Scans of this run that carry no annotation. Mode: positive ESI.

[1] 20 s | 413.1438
• 124.999 58%
• 146.118 10%
• 184.073 100%
• 185.076 6%
• 186.070 7%

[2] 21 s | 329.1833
• 72.079 5%
• 110.070 10%
• 125.000 71%
• 126.003 7%
• 126.091 5%
• 126.997 9%
• 128.071 14%
• 130.086 5%
• 136.074 7%
• 148.060 6%
• 184.073 100%
• 185.076 4%
• 185.129 8%
• 201.120 5%

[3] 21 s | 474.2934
• 125.000 60%
• 126.004 4%
• 126.997 4%
• 146.118 15%
• 184.073 100%
• 185.075 10%
• 186.072 10%
• 212.851 6%

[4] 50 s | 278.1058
• 81.069 18%
• 83.049 20%
• 91.054 37%
• 93.069 17%
• 95.085 23%
• 109.064 31%
• 116.071 24%
• 119.049 21%
• 127.075 18%
• 136.075 100%
• 139.075 30%
• 148.041 12%
• 160.042 22%
• 178.053 17%

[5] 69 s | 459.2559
• 112.075 22%
• 116.070 7%
• 129.100 6%
• 197.090 7%
• 197.128 7%
• 199.113 7%
• 225.088 10%
• 265.129 20%
• 311.141 8%
• 346.171 30%
• 356.179 6%
• 424.218 9%
• 442.230 8%
• 459.256 100%

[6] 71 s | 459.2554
• 86.096 11%
• 112.076 40%
• 129.103 10%
• 187.070 10%
• 197.092 13%
• 225.087 21%
• 265.130 17%
• 283.141 11%
• 311.138 14%
• 346.174 31%
• 347.181 9%
• 356.184 19%
• 424.221 14%
• 459.255 100%

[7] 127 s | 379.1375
• 110.071 19%
• 159.090 10%
• 171.146 8%
• 178.135 16%
• 216.088 100%
• 217.094 9%
• 218.107 10%
• 223.158 20%
• 230.101 11%
• 240.091 17%
• 242.104 14%
• 246.100 37%
• 258.100 9%
• 286.094 37%

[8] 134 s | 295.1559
• 91.056 6%
• 109.065 7%
• 119.049 14%
• 123.043 6%
• 123.080 15%
• 136.076 100%
• 137.080 6%
• 175.033 7%
• 175.117 6%
• 178.127 7%
• 183.114 7%
• 189.102 7%
• 237.111 24%
• 295.154 16%

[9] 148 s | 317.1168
• 86.096 10%
• 102.092 8%
• 139.075 49%
• 150.092 44%
• 156.048 18%
• 159.112 15%
• 169.061 9%
• 196.097 36%
• 200.074 32%
• 214.107 66%
• 246.079 100%
• 247.084 12%
• 271.111 7%
• 317.121 9%

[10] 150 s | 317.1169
• 139.074 52%
• 150.091 70%
• 151.095 16%
• 156.047 15%
• 159.115 18%
• 169.061 17%
• 173.126 8%
• 186.075 16%
• 196.097 33%
• 200.074 49%
• 214.108 78%
• 215.111 12%
• 246.079 100%
• 271.112 8%

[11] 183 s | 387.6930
• 102.053 14%
• 103.054 15%
• 110.070 74%
• 120.080 100%
• 121.084 21%
• 128.107 21%
• 156.076 14%
• 158.095 18%
• 171.074 42%
• 176.104 27%
• 239.113 37%
• 257.126 59%
• 268.107 16%
• 386.190 14%

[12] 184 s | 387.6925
• 74.060 13%
• 86.096 10%
• 110.071 78%
• 120.080 100%
• 121.083 10%
• 128.107 17%
• 138.066 10%
• 158.095 10%
• 166.062 11%
• 171.076 19%
• 176.107 15%
• 239.112 38%
• 257.126 46%
• 285.136 20%

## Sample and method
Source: Homo sapiens
Instrument: maXis
Run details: material: feces (swab extract); extract: 90% ethanol, resuspended in 50% methanol; method: C18 RP-UHPLC, positive ESI, Bruker maXis Impact HD
Title: feeding study
